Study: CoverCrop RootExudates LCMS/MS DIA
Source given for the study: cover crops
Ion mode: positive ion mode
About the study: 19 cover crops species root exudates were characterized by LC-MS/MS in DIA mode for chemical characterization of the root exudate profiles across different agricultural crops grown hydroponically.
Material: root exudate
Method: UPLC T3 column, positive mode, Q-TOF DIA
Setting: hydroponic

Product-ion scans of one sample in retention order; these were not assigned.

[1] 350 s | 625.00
607.2062:45 521.2930:16 519.2780:13 513.1368:29 508.3169:21 507.3139:100 477.2662:19 464.2878:16 463.2878:64 442.2458:11 435.1263:30 432.3185:13 303.2069:14 252.1754:11 246.2432:30 244.2063:35 240.1750:18 229.0484:41 222.1285:20 207.0662:25 149.0237:27 114.0917:21

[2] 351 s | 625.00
622.4898:9 607.2059:43 521.2927:16 519.2780:14 513.1371:17 508.3174:23 507.3137:100 477.2656:15 464.2697:13 463.2876:55 435.1269:30 432.3176:9 252.1747:11 246.2436:31 244.2064:27 240.1753:18 229.0478:40 222.1281:9 221.0749:11 207.0661:24 149.0238:27 114.0917:19

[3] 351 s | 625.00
607.2060:33 575.8931:8 521.2936:15 519.2770:12 508.3168:23 507.3141:100 477.2669:13 464.2646:19 463.2876:41 435.1264:23 363.1411:8 265.1082:8 252.1745:12 246.2428:22 244.2059:15 240.1753:16 229.0481:32 221.0747:14 207.0658:20 177.0488:8 149.0238:24 114.0918:18

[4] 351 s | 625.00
607.2056:17 521.2935:14 519.2775:11 508.3175:24 507.3141:100 487.1634:11 477.2662:11 464.2634:17 463.2873:33 435.1264:16 363.1408:11 252.1750:12 246.2431:13 244.2066:11 240.1753:13 234.1284:8 229.0480:25 221.0749:15 207.0658:19 177.0490:9 149.0237:24 114.0917:17

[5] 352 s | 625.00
607.2069:7 521.2927:13 519.2778:11 508.3175:23 507.3143:100 487.1636:18 477.2666:9 464.2649:12 463.2878:27 435.1262:8 363.1423:12 265.1074:8 252.1756:12 244.2063:8 240.1754:11 234.1280:7 229.0478:14 221.0746:12 207.0662:16 177.0491:8 149.0237:24 114.0918:17

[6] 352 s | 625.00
521.2928:13 519.2777:13 508.3174:22 507.3139:100 487.1637:23 479.1529:6 477.2665:8 464.2608:7 463.2882:22 363.1414:14 359.2040:8 265.1075:8 252.1746:10 244.2059:7 240.1749:11 238.1593:7 229.0475:10 221.0751:8 207.0656:15 149.0237:26 114.0918:16 112.1124:7

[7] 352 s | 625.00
521.2925:14 519.2767:15 508.3175:23 507.3139:100 487.1639:29 479.1523:7 477.2670:7 463.2877:20 403.1008:9 363.1418:18 359.2045:13 265.1075:8 252.1757:9 244.2059:7 240.1754:17 229.0473:8 228.1686:6 207.0657:16 149.0236:29 137.0602:6 114.0915:16 112.1125:6

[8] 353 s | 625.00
621.2233:8 565.3198:7 521.2927:14 519.2786:16 508.3175:23 507.3140:100 487.1637:26 485.1481:7 479.1539:6 463.2878:19 403.1008:11 363.1422:21 359.2040:16 265.1073:7 252.1754:9 244.2062:7 240.1753:23 229.0481:9 207.0661:18 149.0237:32 114.0918:16 112.1122:6

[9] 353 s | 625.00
621.2214:10 565.3192:8 521.2921:16 519.2772:15 508.3175:23 507.3141:100 487.1635:18 485.1484:7 464.2613:9 463.2882:16 403.1004:12 363.1417:18 359.2036:18 265.1078:6 252.1752:10 244.2068:9 240.1753:27 229.0482:10 207.0659:18 149.0237:32 114.0919:16 112.1123:7

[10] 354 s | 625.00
621.2202:14 565.3197:9 521.2920:17 519.2777:13 508.3172:24 507.3142:100 487.1640:10 464.7621:7 464.2602:16 463.2886:15 403.1002:13 363.1423:15 359.2040:21 252.1753:10 244.2063:8 240.1751:26 229.0479:10 207.0658:20 149.0236:29 133.0867:7 114.0916:16 112.1124:7

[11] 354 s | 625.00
623.2030:8 621.2214:12 565.3190:10 563.3031:9 521.2939:19 519.2783:10 508.3176:23 507.3142:100 464.7623:10 464.2604:24 463.2884:12 406.3049:10 403.1004:15 363.1430:9 359.2041:21 252.1756:9 244.2064:8 240.1749:20 229.0478:12 207.0659:20 149.0238:26 114.0918:15

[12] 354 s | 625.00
623.2008:20 621.2219:9 605.4252:15 565.3185:11 563.3030:14 551.3403:8 521.2927:20 508.3173:23 507.3140:100 464.7604:13 464.2598:31 463.2886:12 406.3038:22 403.1000:22 359.2037:27 252.1750:8 244.2060:9 240.1747:17 229.0474:17 207.0657:23 149.0236:31 114.0915:16
